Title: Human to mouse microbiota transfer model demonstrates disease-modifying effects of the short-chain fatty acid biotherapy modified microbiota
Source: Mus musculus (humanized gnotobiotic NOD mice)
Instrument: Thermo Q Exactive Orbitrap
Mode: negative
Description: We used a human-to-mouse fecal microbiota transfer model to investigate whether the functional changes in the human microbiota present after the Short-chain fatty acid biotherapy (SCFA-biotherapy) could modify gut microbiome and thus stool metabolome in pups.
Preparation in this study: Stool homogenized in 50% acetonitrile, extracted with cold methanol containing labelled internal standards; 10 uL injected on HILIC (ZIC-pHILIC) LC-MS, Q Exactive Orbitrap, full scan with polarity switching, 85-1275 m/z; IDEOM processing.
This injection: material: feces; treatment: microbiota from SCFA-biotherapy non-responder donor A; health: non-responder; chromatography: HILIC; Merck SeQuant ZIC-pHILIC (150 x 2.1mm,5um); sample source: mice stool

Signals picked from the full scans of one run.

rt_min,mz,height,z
7.64,245.1029,1.2e6,-
7.65,281.1143,2.7e6,-
7.65,348.1086,2.7e6,-
7.65,236.0914,2.7e6,-
7.65,364.1868,2.6e6,-
7.65,327.2171,2.6e6,-
7.65,212.0924,2.6e6,-
7.65,375.1753,2.6e6,-
7.65,292.0826,2.5e6,-
7.65,357.2138,2.5e6,-
7.65,359.0769,2.5e6,-
7.65,154.0507,2.5e6,-
7.65,226.1082,2.5e6,-
7.65,289.1282,2.5e6,-
7.65,393.1938,2.4e6,-
7.65,250.1076,2.4e6,-
7.65,425.2171,2.3e6,-
7.65,368.1342,2.3e6,-
7.65,134.0471,2.3e6,-
7.65,350.0878,2.3e6,-
7.65,409.2227,2.3e6,-
7.65,289.1654,2.2e6,-
7.65,309.0975,2.2e6,-
7.65,275.0774,2.2e6,-
7.65,215.1399,2.2e6,-
7.65,361.1294,2.1e6,-
7.65,383.2068,2.1e6,-
7.65,168.0664,2.1e6,-
7.65,165.0667,2.0e6,-
7.65,207.0663,2.0e6,-
7.65,309.0612,1.9e6,-
7.65,297.1452,1.9e6,-
7.65,225.1129,1.9e6,-
7.65,157.0503,1.9e6,-
7.65,279.0991,1.9e6,-
7.65,265.0713,1.8e6,-
7.65,340.1035,1.8e6,-
7.65,258.0982,1.8e6,-
7.65,362.1231,1.8e6,-
7.65,192.0663,1.8e6,-
7.65,297.0609,1.8e6,-
7.65,511.1585,1.7e6,-
7.65,335.0770,1.7e6,-
7.65,339.0715,1.7e6,-
7.65,87.0086,1.7e6,-
7.65,408.1291,1.7e6,-
7.65,137.0241,1.6e6,-
7.65,219.0870,1.6e6,-
7.65,353.1715,1.6e6,-
7.65,268.1186,1.6e6,-
7.65,298.0926,1.6e6,-
7.65,420.1286,1.6e6,-
7.65,326.1239,1.5e6,-
7.65,429.1998,1.5e6,-
7.65,276.0870,1.4e6,-
7.65,363.0717,1.4e6,-
7.65,237.0874,1.4e6,-
7.65,315.1072,1.4e6,-
7.65,217.1080,1.4e6,-
7.65,255.1235,1.4e6,-
7.65,413.0540,1.4e6,-
7.65,377.1368,1.3e6,-
7.65,209.0926,1.2e6,-
7.65,199.0972,1.2e6,-
7.67,290.1027,2.6e6,-
7.67,209.0818,2.6e6,-
7.67,222.0768,2.6e6,-
7.67,278.0666,2.5e6,-
7.67,322.0929,2.3e6,-
7.67,183.0772,2.3e6,-
7.67,161.0453,2.3e6,-
7.67,211.0808,2.3e6,-
7.67,383.0979,2.2e6,-
7.67,366.1185,2.1e6,-
7.67,194.0456,2.0e6,-
7.67,340.1390,1.9e6,-
7.67,449.1075,1.8e6,-
7.67,189.0765,1.8e6,-
7.67,300.1085,1.8e6,-
7.67,214.1083,1.8e6,-
7.67,197.0818,1.7e6,-
7.67,272.1136,1.7e6,-
7.67,233.1029,1.7e6,-
7.67,389.1632,1.7e6,-
7.67,222.5928,1.7e6,-
7.67,293.0667,1.6e6,-
7.67,142.0508,1.5e6,-
7.67,230.1029,1.3e6,-
7.67,229.1079,1.2e6,-
7.67,309.1458,1.2e6,-
7.67,315.0713,1.1e6,-
7.67,141.0555,1.1e6,-
7.68,303.0724,2.4e6,-
7.68,182.0457,2.4e6,-
7.68,260.1137,2.4e6,-
7.68,225.0404,2.3e6,-
7.68,159.0296,2.3e6,-
7.68,352.1034,2.1e6,-
7.68,155.0348,2.1e6,-
7.68,266.1270,2.0e6,-
7.68,277.0712,1.8e6,-
7.68,94.0294,1.7e6,-
7.68,259.1185,1.3e6,-
7.70,235.0276,2.0e6,-
7.70,287.1508,2.0e6,-
7.70,244.0820,1.8e6,-
7.70,167.0460,1.5e6,-
7.70,228.0506,1.4e6,-
7.70,235.0717,1.4e6,-
7.70,357.0802,1.2e6,-
7.71,133.0504,2.2e6,-
7.71,639.1549,1.2e6,-
7.71,328.1030,1.2e6,-
7.71,178.0258,1.1e6,-
7.71,306.1570,9.0e5,-
7.73,168.0300,2.6e6,-
7.73,233.0663,2.6e6,-
7.73,322.6182,1.0e6,-
7.73,230.0662,7.9e5,-
7.73,122.0609,7.0e5,-
7.74,253.1303,2.2e6,-
7.74,304.0683,2.2e6,-
7.74,260.0778,1.6e6,-
7.74,329.0847,1.1e6,-
7.74,412.1234,8.6e5,-
7.76,147.0660,1.7e6,-
7.76,338.0886,9.1e5,-
7.76,289.0639,8.6e5,-
7.76,134.0609,6.9e5,-
7.76,134.0366,5.4e5,-
7.77,188.0562,2.2e6,-
7.77,157.0692,6.2e5,-
7.77,253.0919,5.2e5,-
7.79,313.1063,6.3e5,-
7.79,283.2640,5.7e5,-
7.79,274.0751,5.5e5,-
7.79,262.0387,3.5e5,-
7.80,369.1182,5.9e5,-
7.80,232.0723,5.6e5,-
7.80,249.0884,5.2e5,-
7.80,180.0332,5.0e5,-
7.80,117.0191,4.4e5,-
7.80,313.1411,4.0e5,-
7.80,226.0175,3.7e5,-
7.82,200.0925,2.5e6,-
7.82,114.9361,9.4e5,-
7.82,263.0774,8.1e5,-
7.82,227.2014,7.8e5,-
7.82,111.0449,6.2e5,-
7.82,349.2016,4.6e5,-
7.82,321.0974,4.5e5,-
7.82,400.1241,4.3e5,-
7.82,301.1062,4.2e5,-
7.82,312.1572,4.1e5,-
7.83,491.1243,7.3e5,-
7.83,256.0937,6.5e5,-
7.83,457.3676,4.5e5,-
7.85,609.1443,1.1e6,-
7.85,356.1338,4.4e5,-
7.85,197.0125,4.3e5,-
7.85,158.0458,4.2e5,-
7.85,373.1299,4.1e5,-
7.85,120.0534,3.9e5,-
7.85,194.0820,3.8e5,-
7.85,257.0785,3.8e5,-
7.86,165.0409,1.6e6,-
7.86,165.0677,1.0e6,-
7.86,274.1293,8.3e5,-
7.86,459.1282,7.6e5,-
7.86,430.1346,6.2e5,-
7.86,189.0554,6.1e5,-
7.86,453.1004,5.7e5,-
7.86,204.0776,4.4e5,-
7.88,211.0720,1.6e6,-
7.88,251.1025,1.5e6,-
7.88,384.1293,6.0e5,-
7.88,203.0352,5.0e5,-
7.88,305.0435,4.5e5,-
7.88,372.1293,4.1e5,-
7.88,411.0921,3.1e5,-
7.89,129.0555,1.6e6,-
7.89,286.1290,8.6e5,-
7.89,281.1259,7.2e5,-
7.89,363.1442,7.2e5,-
7.89,348.1080,6.8e5,-
7.89,333.1344,6.3e5,-
7.89,229.0906,6.2e5,-
7.89,277.2169,5.6e5,-
7.89,318.1668,5.5e5,-
7.89,255.0985,5.1e5,-
7.89,196.0711,4.9e5,-
7.89,351.1554,4.4e5,-
7.89,557.1475,4.0e5,-
7.89,250.0939,3.4e5,-
7.89,210.0872,3.3e5,-
7.91,349.1516,1.4e6,-
7.91,261.0980,9.6e5,-
7.91,188.0350,6.9e5,-
7.91,151.0069,6.5e5,-
7.91,234.0880,6.2e5,-
